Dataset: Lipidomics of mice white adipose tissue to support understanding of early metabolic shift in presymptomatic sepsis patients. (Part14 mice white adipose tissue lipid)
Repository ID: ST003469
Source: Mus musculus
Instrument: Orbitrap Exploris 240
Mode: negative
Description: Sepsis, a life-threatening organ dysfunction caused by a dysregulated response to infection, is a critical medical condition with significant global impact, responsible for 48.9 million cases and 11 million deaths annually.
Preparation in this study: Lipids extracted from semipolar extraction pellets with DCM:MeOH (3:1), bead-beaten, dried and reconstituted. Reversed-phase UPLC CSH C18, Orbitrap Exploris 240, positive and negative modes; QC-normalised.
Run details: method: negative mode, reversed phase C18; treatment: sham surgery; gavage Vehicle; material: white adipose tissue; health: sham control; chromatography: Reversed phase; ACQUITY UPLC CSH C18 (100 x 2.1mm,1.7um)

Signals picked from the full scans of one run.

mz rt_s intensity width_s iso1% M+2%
725.605 832 7.5e5 6 - -
833.674 832 5.4e5 5 45 -
1263.138 832 4.2e5 9 - -
1265.228 832 3.5e5 7 - -
662.608 832 2.4e5 4 43 -
210.950 832 2.4e5 16 - -
807.530 832 2.3e5 3 - -
1472.346 832 2.0e5 3 106 -
1264.139 832 5.7e5 8 97 67
221.842 832 3.1e5 14 - -
848.615 832 2.6e5 3 51 -
1191.225 832 1.8e5 5 - -
797.503 832 1.7e5 3 - -
680.575 833 4.0e5 3 70 -
1430.118 833 2.7e5 14 - -
707.595 833 2.4e5 3 - -
736.609 833 2.1e5 5 - -
737.606 834 3.6e5 5 - -
788.602 834 3.3e5 6 - -
710.586 834 8.7e5 4 - -
664.588 834 6.4e5 5 46 -
822.600 834 5.3e5 5 48 -
871.690 834 2.6e5 3 - -
1093.221 835 4.7e5 4 70 47
1169.237 835 4.5e5 4 116 107
1091.222 835 4.3e5 6 88 -
1361.297 835 3.4e5 5 95 61
736.645 835 2.2e5 5 - -
1097.200 836 8.6e5 4 88 -
1273.305 836 8.1e5 3 121 -
1037.234 836 5.7e5 3 90 74
203.074 836 3.7e5 5 - -
1012.201 836 3.7e5 5 81 -
818.627 836 3.7e5 10 69 -
914.663 836 3.4e5 5 - -
877.213 836 2.9e5 4 - -
227.495 836 2.9e5 5 - -
1352.178 836 2.8e5 5 94 -
674.609 836 2.5e5 3 - -
312.172 836 1.8e5 5 - -
1294.204 836 1.7e5 5 - -
1099.200 836 9.6e5 5 55 -
951.233 836 8.4e5 3 94 74
521.082 836 7.3e5 3 28 24
854.671 836 6.1e5 3 - -
1102.256 836 4.9e5 3 63 41
824.615 836 3.4e5 5 - -
1387.172 836 3.4e5 5 128 -
729.177 836 3.0e5 5 - -
1359.301 836 2.8e5 4 87 -
201.071 836 2.8e5 4 - -
1362.142 836 2.5e5 4 130 -
935.110 836 2.4e5 4 76 -
1151.189 836 2.2e5 5 81 -
1365.142 837 4.4e5 5 91 -
913.662 837 3.7e5 5 - -
1101.262 837 3.4e5 5 - -
1397.211 837 2.6e5 5 - -
1386.174 837 2.3e5 6 - -
981.650 837 2.3e5 3 - -
1262.285 837 2.2e5 4 - -
872.688 838 2.1e5 7 - -
1375.182 838 1.9e5 6 - -
1203.179 838 1.1e6 5 107 99
858.668 838 6.1e5 4 46 -
951.686 838 5.6e5 3 56 -
1212.223 838 3.6e5 3 85 79
941.657 838 2.5e5 3 - -
671.099 838 1.8e5 3 - -
943.663 838 1.6e5 5 - -
1194.162 839 1.0e6 3 82 66
1277.100 839 7.9e5 15 115 -
1183.268 839 7.0e5 3 110 99
1192.163 839 6.8e5 3 109 -
1202.193 839 5.3e5 3 - -
1184.134 839 5.2e5 3 75 81
1268.224 839 4.7e5 20 - -
1265.226 839 4.0e5 22 - -
1182.129 839 2.3e5 3 91 -
1181.176 839 1.7e5 9 - -
926.654 839 1.6e5 3 - -
1282.095 839 3.4e5 9 - -
788.377 839 2.0e5 5 - -
898.654 840 2.6e5 7 66 -
790.375 840 1.6e5 3 - -
754.656 841 1.1e6 5 66 16
875.687 841 3.5e5 5 64 -
507.121 841 1.1e6 4 41 24
877.144 841 7.2e5 5 - -
744.628 841 4.8e5 5 52 45
1169.239 841 3.8e5 4 84 99
1092.223 841 3.6e5 3 - -
996.077 841 3.3e5 5 - -
1037.234 841 3.1e5 5 85 -
1091.221 841 2.6e5 4 - -
856.685 841 2.2e5 4 - -
491.359 841 2.1e5 16 - -
771.646 841 2.1e5 3 59 -
876.146 842 7.6e5 5 - -
1233.258 842 6.0e5 4 105 102
1011.200 842 3.5e5 11 - -
997.076 842 3.4e5 4 49 -
995.078 842 3.1e5 4 - -
1303.241 842 2.6e5 3 72 39
210.950 842 2.3e5 14 - -
1301.242 842 2.1e5 4 79 -
1040.230 842 1.9e5 5 - -
637.589 843 8.8e5 5 45 -
705.576 843 4.5e5 3 41 -
627.559 843 3.4e5 3 38 -
229.921 843 2.3e5 6 - -
1014.198 843 2.1e5 5 - -
789.144 843 1.0e6 4 74 55
1206.262 843 6.6e5 3 98 70
775.474 843 6.1e5 3 40 67
830.673 843 5.2e5 4 52 -
654.579 843 4.8e5 3 40 -
205.840 843 4.7e5 5 - -
820.642 843 3.0e5 7 48 70
261.892 843 2.9e5 7 - -
502.138 843 2.5e5 5 - -
446.905 843 2.4e5 20 - -
215.868 843 2.4e5 7 - -
1413.156 843 2.3e5 11 106 -
263.889 843 2.3e5 7 - -
740.359 843 2.3e5 3 - -
494.106 843 2.2e5 8 - -
217.865 843 2.1e5 5 - -
493.242 843 1.9e5 12 - -
209.834 843 1.9e5 6 - -
1210.258 843 1.6e5 3 - -
297.869 843 1.6e5 5 - -
242.943 844 7.9e5 34 - -
728.621 844 7.5e5 5 25 -
378.918 844 5.6e5 8 - -
221.025 844 5.5e5 8 - -
207.837 844 5.4e5 5 - -
650.607 844 5.4e5 3 43 -
785.503 844 5.2e5 3 42 -
219.845 844 5.2e5 7 - -
753.512 844 4.7e5 3 - -
790.393 844 4.5e5 3 - -
792.391 844 4.4e5 3 - -
795.532 844 3.5e5 3 56 -
221.843 844 3.5e5 7 - -
763.541 844 3.0e5 3 - -
226.966 844 2.9e5 13 - -
440.889 844 2.8e5 25 - -
736.646 844 2.6e5 3 - -
339.200 844 2.6e5 440 - -
492.109 844 2.5e5 7 - -
609.557 844 2.4e5 12 - -
421.226 844 2.4e5 6 - -
239.949 844 2.3e5 8 - -
255.822 844 2.1e5 5 - -
297.153 844 2.0e5 24 - -
256.955 844 1.9e5 10 - -
257.819 844 1.8e5 5 - -
239.903 844 1.8e5 8 - -
225.897 844 1.8e5 10 - -
299.866 844 1.7e5 7 - -
720.371 845 8.1e5 4 42 18
714.342 845 2.2e5 5 - -
692.620 845 2.1e5 4 - -
738.586 845 1.7e5 4 - -
670.600 845 5.5e5 4 51 -
678.603 845 5.3e5 3 54 -
310.931 845 4.5e5 15 - -
730.574 845 2.4e5 5 - -
712.345 845 2.4e5 3 - -
288.936 845 2.4e5 42 - -
1481.141 845 2.1e5 9 136 -
1484.141 845 2.1e5 6 75 -
294.953 845 2.0e5 6 - -
514.893 845 2.0e5 73 - -
757.594 845 2.0e5 5 - -
508.876 845 1.9e5 13 - -
372.901 845 1.8e5 7 - -
668.575 845 1.8e5 3 - -
384.935 845 1.7e5 9 - -
248.960 846 8.0e5 12 - -
1368.150 846 6.8e5 6 95 82
823.450 846 6.5e5 4 53 88
1423.176 846 5.7e5 6 63 47
1367.148 846 4.7e5 6 - -
1421.174 846 3.5e5 6 - -
1415.153 846 3.1e5 10 92 66
724.643 846 2.5e5 5 - -
1277.301 846 2.2e5 4 122 -
595.100 846 1.6e5 8 - -
822.592 847 1.1e6 4 60 -
802.625 847 8.3e5 3 47 14
1097.201 847 8.1e5 5 - -
1372.238 847 5.8e5 3 - -
1222.130 847 5.3e5 7 52 24
766.572 847 5.3e5 5 45 46
844.590 847 5.2e5 4 61 -
747.625 847 4.7e5 3 48 -
652.588 847 4.4e5 4 51 -
792.575 847 4.0e5 3 50 -
